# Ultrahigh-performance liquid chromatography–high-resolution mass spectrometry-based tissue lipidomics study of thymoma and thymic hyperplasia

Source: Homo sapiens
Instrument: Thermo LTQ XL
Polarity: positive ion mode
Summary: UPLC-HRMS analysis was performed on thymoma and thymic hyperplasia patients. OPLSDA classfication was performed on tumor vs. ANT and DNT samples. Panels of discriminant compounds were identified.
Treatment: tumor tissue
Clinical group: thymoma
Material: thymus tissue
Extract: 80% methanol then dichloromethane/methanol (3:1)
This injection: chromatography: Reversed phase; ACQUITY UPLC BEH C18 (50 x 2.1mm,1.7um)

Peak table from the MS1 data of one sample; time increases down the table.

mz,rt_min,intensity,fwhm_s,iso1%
901.717,16.80,2.2e4,6,-
212.196,16.80,2.1e4,11,-
875.080,16.80,2.1e4,6,-
875.093,16.80,1.7e4,5,113
1045.853,16.80,1.5e4,12,-
875.042,16.80,1.5e4,7,-
618.279,16.80,1.3e4,17,-
839.741,16.80,1.3e4,7,-
241.517,16.80,1.2e4,16,-
212.447,16.80,1.1e4,11,-
848.808,16.81,7.5e4,11,62
901.846,16.81,5.7e4,9,-
198.273,16.81,5.2e4,7,-
338.332,16.81,3.1e4,9,35
828.714,16.81,2.3e4,12,-
874.567,16.81,2.3e4,5,129
848.864,16.81,2.1e4,9,-
273.494,16.81,2.0e4,10,-
874.493,16.81,2.0e4,9,119
966.059,16.81,1.8e4,16,-
919.816,16.81,1.6e4,9,-
822.806,16.81,1.5e4,7,-
942.847,16.81,1.2e4,17,-
223.149,16.81,1.2e4,9,-
853.726,16.83,6.0e4,15,77
921.729,16.83,5.5e4,13,70
848.818,16.83,5.3e4,9,-
906.758,16.83,4.1e4,14,34
905.824,16.83,3.8e4,12,-
874.662,16.83,3.6e4,9,-
338.328,16.83,2.9e4,4,37
874.627,16.83,2.5e4,9,103
225.203,16.83,2.3e4,11,-
874.609,16.83,1.9e4,11,203
916.805,16.83,1.6e4,8,-
938.817,16.83,1.4e4,12,-
892.795,16.83,1.3e4,11,-
883.778,16.83,1.2e4,6,-
198.190,16.83,1.1e4,10,-
930.838,16.84,7.9e4,13,21
283.742,16.84,6.5e4,13,-
200.145,16.84,4.1e4,12,-
429.365,16.84,2.4e4,11,-
901.872,16.84,1.8e4,6,-
958.878,16.84,1.4e4,9,81
315.453,16.84,1.4e4,8,-
283.839,16.84,1.1e4,13,-
103.123,16.84,1.1e4,13,-
896.717,16.86,6.7e4,13,33
198.270,16.86,5.0e4,12,-
200.144,16.86,3.5e4,10,-
102.981,16.86,3.1e4,4,-
874.893,16.86,2.5e4,13,80
918.810,16.86,1.7e4,13,-
875.623,16.86,1.6e4,6,-
977.838,16.86,1.4e4,7,-
429.371,16.86,1.2e4,12,-
383.335,16.86,1.2e4,38,-
814.559,16.86,1.1e4,10,-
874.874,16.87,3.9e4,6,65
881.745,16.87,3.1e4,13,-
944.826,16.87,1.7e4,10,-
130.086,16.87,1.1e4,8,-
905.755,16.89,6.3e4,15,-
103.205,16.89,2.0e4,11,-
875.670,16.89,1.6e4,4,-
102.981,16.90,5.6e4,8,-
978.848,16.91,1.9e4,11,-
849.746,16.91,1.6e4,5,-
916.832,16.93,5.5e4,11,57
103.093,16.93,2.6e4,8,-
429.420,16.93,1.1e4,9,-
810.755,16.94,1.0e5,10,55
914.815,16.94,6.6e4,8,52
980.863,16.94,1.4e4,22,90
384.329,16.94,1.2e4,5,-
883.716,16.94,1.0e4,4,-
979.852,16.96,1.3e4,13,-
384.371,16.96,1.1e4,28,-
954.848,16.98,5.8e4,10,-
100.426,16.99,1.2e5,3,-
384.338,17.02,3.2e4,15,-
877.764,17.04,6.5e4,10,43
880.812,17.04,5.5e4,8,-
902.774,17.04,4.5e4,11,76
850.746,17.04,2.7e4,4,-
871.718,17.04,2.1e4,14,49
338.332,17.04,1.8e4,11,-
966.033,17.04,1.2e4,5,-
902.864,17.05,7.4e4,10,37
850.830,17.05,4.3e4,9,53
877.668,17.05,1.4e4,6,-
877.630,17.05,1.1e4,7,-
902.716,17.05,1.1e4,14,-
877.727,17.07,3.3e4,7,25
219.204,17.07,3.3e4,11,23
200.142,17.07,2.5e4,10,-
219.454,17.07,1.7e4,10,-
225.707,17.07,1.5e4,10,36
903.898,17.07,1.1e4,9,-
